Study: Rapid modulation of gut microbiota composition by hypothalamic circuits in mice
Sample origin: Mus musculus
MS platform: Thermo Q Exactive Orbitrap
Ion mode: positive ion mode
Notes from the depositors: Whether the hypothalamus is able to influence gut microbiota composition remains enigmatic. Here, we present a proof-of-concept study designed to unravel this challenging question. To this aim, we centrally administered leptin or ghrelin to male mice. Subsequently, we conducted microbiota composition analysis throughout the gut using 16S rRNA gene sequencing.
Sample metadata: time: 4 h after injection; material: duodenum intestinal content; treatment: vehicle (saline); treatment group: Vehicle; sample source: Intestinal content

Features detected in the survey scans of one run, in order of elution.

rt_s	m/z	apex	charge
13	64.0160	7.7e5	-
13	226.1648	4.9e4	-
16	108.0682	5.9e5	-
19	84.0807	1.6e6	-
19	94.0526	4.1e5	1
19	176.1135	7.2e4	-
26	105.0424	9.2e5	-
26	82.0482	6.8e5	-
26	88.0757	4.2e5	-
26	79.9898	3.7e5	-
26	60.0811	2.8e5	-
26	61.0399	2.2e5	-
26	62.0603	1.4e5	-
26	212.1492	8.8e4	-
26	225.9595	4.9e4	-
26	768.5518	3.5e4	-
29	123.0553	4.2e5	-
35	76.0394	2.5e5	-
35	130.0612	1.3e5	-
39	116.0706	1.3e6	-
42	298.2738	3.2e5	-
52	293.2475	9.5e5	-
52	312.2895	6.2e5	-
52	313.2736	6.1e5	-
55	337.2736	1.7e6	-
55	355.2843	1.2e6	-
55	520.5085	1.2e6	1
55	372.3107	1.1e6	-
55	351.2529	9.0e5	-
55	369.3515	8.6e5	-
55	388.3047	5.8e5	-
55	263.2370	4.8e5	-
55	279.2319	4.6e5	-
55	295.2268	3.5e5	-
55	228.1959	2.6e5	-
55	281.2475	2.3e5	-
55	377.3207	2.0e5	-
55	331.2842	1.8e5	-
55	329.2686	1.6e5	-
59	180.1384	1.7e6	-
59	207.1593	1.1e6	-
59	224.1857	9.3e5	-
59	171.1492	7.0e5	-
59	180.1019	5.8e5	-
59	326.3054	5.0e5	-
59	369.2636	4.8e5	-
59	139.1119	4.3e5	-
59	339.2531	3.6e5	-
59	297.2425	3.3e5	-
59	321.2423	2.8e5	-
59	179.0639	2.7e5	-
59	280.2634	2.3e5	-
59	210.1126	2.1e5	-
59	323.2580	2.1e5	-
59	143.1068	2.0e5	-
59	293.2110	1.9e5	-
59	239.1642	1.9e5	-
59	251.1854	1.8e5	-
59	327.2529	1.6e5	-
59	223.1692	1.5e5	-
59	310.2739	1.3e5	-
59	373.2958	1.0e5	-
59	102.0550	7.4e4	-
59	175.1323	6.6e4	-
62	426.3213	1.6e6	-
62	261.1267	1.0e6	-
62	60.0447	9.0e5	-
62	84.0574	8.4e5	-
62	137.0459	4.6e5	-
62	372.2489	4.1e5	-
62	291.1701	4.0e5	-
62	61.0399	3.6e5	-
62	130.0500	3.4e5	-
62	285.2170	2.5e5	-
62	391.2849	1.4e5	-
62	186.1489	6.0e4	-
65	210.1488	1.1e6	-
65	181.1335	3.6e5	-
65	413.2755	2.9e5	-
65	335.1962	1.9e5	-
65	385.2439	1.9e5	-
65	208.1332	1.7e5	-
65	330.2020	7.3e4	-
65	156.1019	3.9e4	-
69	215.1389	1.3e6	-
69	201.1233	1.1e6	-
69	136.1121	3.4e5	-
69	144.1019	3.3e5	-
69	300.1916	9.7e4	-
69	222.1487	7.7e4	-
72	217.1182	3.5e5	-
72	373.2581	2.8e5	-
72	174.1277	1.8e5	-
72	337.2370	1.7e5	-
72	150.0913	1.0e5	-
72	306.2788	1.0e5	-
72	227.1752	7.8e4	-
72	110.0600	4.3e4	-
75	593.3328	1.3e6	-
75	88.0393	7.7e5	-
75	71.0605	2.8e5	-
75	303.1691	2.5e5	-
75	390.2845	2.3e5	-
75	123.0852	1.8e5	-
75	404.2645	1.2e5	-
75	158.1175	1.2e5	-
75	130.0612	7.4e4	-
75	214.1437	6.9e4	-
75	112.0869	6.5e4	-
75	108.0808	6.5e4	-
75	100.1120	6.1e4	-
75	145.9855	5.6e4	-
75	159.1240	4.4e4	-
75	128.0818	4.1e4	-
79	374.2102	1.5e6	-
79	210.1124	1.3e6	-
79	180.1017	3.7e5	-
79	305.1857	3.7e5	-
79	268.1540	3.6e5	-
79	158.0964	3.5e5	-
79	228.1593	3.2e5	-
79	339.2527	2.4e5	-
79	371.2426	2.1e5	-
79	174.1125	1.9e5	-
79	353.2317	1.6e5	-
79	389.2539	1.5e5	-
79	126.0913	1.4e5	-
79	375.2737	1.3e5	-
79	267.1714	5.6e4	-
82	242.1385	6.9e5	-
85	130.1590	1.7e6	-
85	84.0807	1.6e6	-
85	212.1492	1.6e6	-
85	116.0706	1.3e6	-
85	376.2227	1.3e6	-
85	563.2647	9.3e5	-
85	151.0964	7.7e5	-
85	168.1230	6.3e5	-
85	104.0705	5.6e5	-
85	346.1788	4.9e5	-
85	64.0160	3.5e5	-
85	67.0418	3.3e5	-
85	105.0424	3.2e5	-
85	186.1124	2.8e5	-
85	83.0805	2.6e5	-
85	214.1070	2.4e5	-
85	79.9898	2.1e5	-
85	88.1120	8.5e4	-
85	167.0895	6.9e4	-
85	134.0811	6.6e4	-
85	237.1484	6.2e4	-
89	358.1790	1.8e6	-
89	273.1807	1.3e6	1
89	279.1371	1.3e6	-
89	256.1753	1.2e6	-
89	123.0499	1.1e6	-
89	149.0743	1.0e6	-
89	376.1897	9.7e5	-
89	360.1947	9.3e5	-
89	239.1487	8.4e5	-
89	245.1493	7.3e5	-
89	300.2013	6.0e5	-
89	83.0576	4.6e5	-
89	244.1542	3.7e5	-
89	287.1963	3.3e5	-
89	483.3517	3.1e5	-
89	212.1280	2.5e5	-
89	392.2176	1.7e5	-
89	359.2796	1.3e5	-
89	378.1505	1.2e5	-
89	101.0710	1.2e5	-
89	164.0375	1.1e5	-
89	170.1174	1.1e5	-
89	158.0812	1.0e5	-
89	204.1230	9.7e4	-
89	293.1495	8.6e4	-
89	167.0814	8.1e4	-
92	119.0606	1.7e6	-
92	79.0412	1.5e6	-
92	344.2176	1.1e6	-
92	80.0493	7.9e5	-
92	348.2685	7.8e5	-
92	415.2005	5.7e5	-
92	243.1702	5.5e5	-
92	115.0501	5.4e5	-
92	439.2910	4.8e5	-
92	215.1389	3.8e5	-
92	355.2618	3.7e5	-
92	231.1338	3.5e5	1
92	146.0812	2.6e5	-
92	112.0758	2.4e5	-
92	83.0397	1.9e5	-
92	96.0443	9.9e4	-
92	95.0570	9.7e4	-
92	85.0671	9.2e4	-
95	358.2332	1.2e6	1
95	362.1739	1.1e6	1
95	330.2456	1.1e6	-
95	325.2118	9.4e5	-
95	441.3069	7.4e5	-
